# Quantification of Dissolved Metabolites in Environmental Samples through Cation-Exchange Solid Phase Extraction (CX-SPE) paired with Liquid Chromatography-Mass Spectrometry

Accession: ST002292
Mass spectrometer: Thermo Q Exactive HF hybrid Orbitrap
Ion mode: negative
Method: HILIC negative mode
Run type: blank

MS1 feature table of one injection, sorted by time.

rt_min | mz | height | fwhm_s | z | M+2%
7.64 | 168.992 | 8.6e4 | 13 | - | -
7.64 | 144.030 | 6.0e4 | 17 | - | -
7.66 | 66.009 | 2.0e5 | 15 | - | -
7.66 | 158.047 | 7.7e4 | 30 | - | -
7.69 | 137.986 | 3.3e5 | 10 | - | -
7.69 | 93.972 | 7.3e4 | 11 | - | -
7.69 | 94.963 | 4.7e4 | 28 | - | -
7.70 | 61.001 | 2.5e5 | 7 | - | -
7.70 | 138.030 | 4.3e4 | 26 | - | -
7.70 | 200.057 | 4.2e4 | 20 | - | -
7.70 | 242.105 | 4.2e4 | 22 | - | -
7.72 | 119.034 | 1.4e5 | 18 | - | -
7.72 | 184.002 | 8.3e4 | 11 | - | -
7.72 | 117.091 | 6.5e4 | 6 | - | -
7.74 | 95.975 | 1.2e5 | 35 | - | -
7.74 | 155.984 | 7.0e4 | 15 | - | -
7.77 | 194.973 | 8.8e4 | 9 | - | -
7.77 | 104.024 | 5.7e4 | 42 | - | -
7.78 | 123.970 | 1.8e5 | 9 | - | -
7.78 | 198.079 | 1.6e5 | 11 | - | -
7.78 | 61.017 | 7.9e4 | 8 | - | -
7.78 | 239.106 | 5.9e4 | 42 | - | -
7.78 | 227.134 | 5.0e4 | 24 | - | -
7.78 | 148.062 | 4.7e4 | 7 | - | -
7.80 | 194.013 | 2.0e5 | 12 | - | -
7.80 | 310.131 | 5.2e4 | 60 | - | -
7.82 | 384.080 | 6.1e4 | 10 | - | -
7.82 | 221.082 | 5.6e4 | 23 | - | -
7.83 | 122.035 | 2.0e5 | 12 | - | -
7.83 | 123.067 | 8.7e4 | 8 | - | -
7.85 | 140.986 | 1.2e5 | 29 | - | -
7.85 | 209.934 | 4.6e4 | 67 | - | -
7.86 | 79.956 | 2.5e5 | 12 | - | -
7.86 | 76.987 | 6.2e4 | 21 | - | -
7.86 | 154.061 | 5.0e4 | 37 | - | -
7.88 | 61.036 | 6.2e4 | 28 | - | -
7.89 | 139.998 | 1.4e5 | 10 | - | -
7.89 | 100.052 | 8.0e4 | 15 | - | -
7.89 | 132.030 | 4.5e4 | 25 | - | -
7.91 | 160.497 | 8.8e4 | 15 | - | -
7.92 | 61.027 | 6.2e4 | 15 | - | -
7.92 | 227.130 | 5.4e4 | 12 | - | -
7.94 | 61.116 | 1.2e5 | 8 | - | -
7.96 | 156.056 | 5.4e4 | 12 | - | -
7.96 | 94.962 | 4.8e4 | 23 | - | -
7.96 | 124.001 | 4.7e4 | 60 | - | -
7.97 | 122.035 | 1.6e5 | 6 | - | -
8.00 | 141.961 | 6.7e4 | 10 | - | -
8.02 | 98.955 | 5.0e4 | 14 | - | -
8.04 | 61.116 | 1.2e5 | 5 | - | -
8.04 | 102.019 | 5.6e4 | 12 | - | -
8.04 | 160.018 | 5.4e4 | 15 | - | -
8.05 | 107.037 | 4.1e4 | 15 | - | -
8.07 | 214.080 | 2.3e5 | 123 | - | -
8.07 | 257.940 | 8.8e4 | 22 | - | -
8.08 | 256.029 | 5.8e4 | 9 | - | -
8.08 | 227.997 | 4.7e4 | 11 | - | -
8.08 | 238.128 | 4.3e4 | 48 | - | -
8.10 | 114.935 | 2.1e5 | 14 | - | -
8.10 | 200.986 | 9.6e4 | 21 | - | -
8.11 | 164.002 | 2.6e5 | 11 | - | -
8.11 | 167.053 | 1.7e5 | 22 | - | -
8.11 | 125.899 | 8.9e4 | 20 | - | -
8.11 | 179.997 | 4.6e4 | 12 | - | -
8.11 | 162.030 | 4.4e4 | 32 | - | -
8.13 | 202.991 | 1.6e5 | 15 | - | -
8.13 | 132.867 | 1.3e5 | 57 | - | -
8.13 | 134.865 | 1.1e5 | 4 | - | -
8.14 | 200.094 | 6.3e4 | 18 | - | -
8.14 | 166.094 | 4.5e4 | 96 | - | -
8.14 | 265.148 | 4.3e4 | 7 | - | -
8.19 | 116.934 | 1.3e5 | 60 | - | -
8.21 | 136.991 | 7.6e4 | 15 | - | -
8.22 | 136.936 | 4.2e4 | 38 | - | -
8.24 | 201.113 | 2.2e5 | 10 | - | -
8.24 | 100.052 | 9.9e4 | 6 | - | -
8.24 | 189.983 | 8.7e4 | 17 | - | -
8.24 | 135.067 | 8.4e4 | 16 | - | -
8.24 | 93.045 | 7.4e4 | 8 | - | -
8.24 | 174.078 | 4.5e4 | 17 | - | -
8.24 | 123.019 | 4.3e4 | 7 | - | -
8.24 | 292.892 | 4.1e4 | 30 | - | -
8.27 | 310.903 | 4.9e4 | 18 | - | -
8.30 | 190.002 | 7.4e4 | 17 | - | -
8.36 | 212.132 | 7.8e4 | 66 | - | -
8.38 | 332.860 | 2.0e5 | 6 | - | -
8.38 | 290.007 | 9.2e4 | 9 | - | -
8.38 | 292.005 | 8.7e4 | 9 | - | -
8.38 | 165.894 | 6.8e4 | 8 | - | -
8.39 | 330.862 | 1.5e5 | 8 | 1 | -
8.39 | 167.053 | 1.0e5 | 6 | - | -
8.39 | 182.825 | 5.5e4 | 6 | - | -
8.39 | 169.849 | 5.5e4 | 8 | - | -
8.39 | 253.884 | 5.1e4 | 7 | - | -
8.39 | 255.882 | 4.1e4 | 8 | - | -
8.41 | 163.896 | 8.2e4 | 10 | - | -
8.43 | 61.002 | 1.4e5 | 5 | - | -
8.43 | 303.887 | 5.7e4 | 8 | - | -
8.43 | 138.875 | 5.3e4 | 8 | - | -
8.43 | 222.765 | 5.0e4 | 8 | - | -
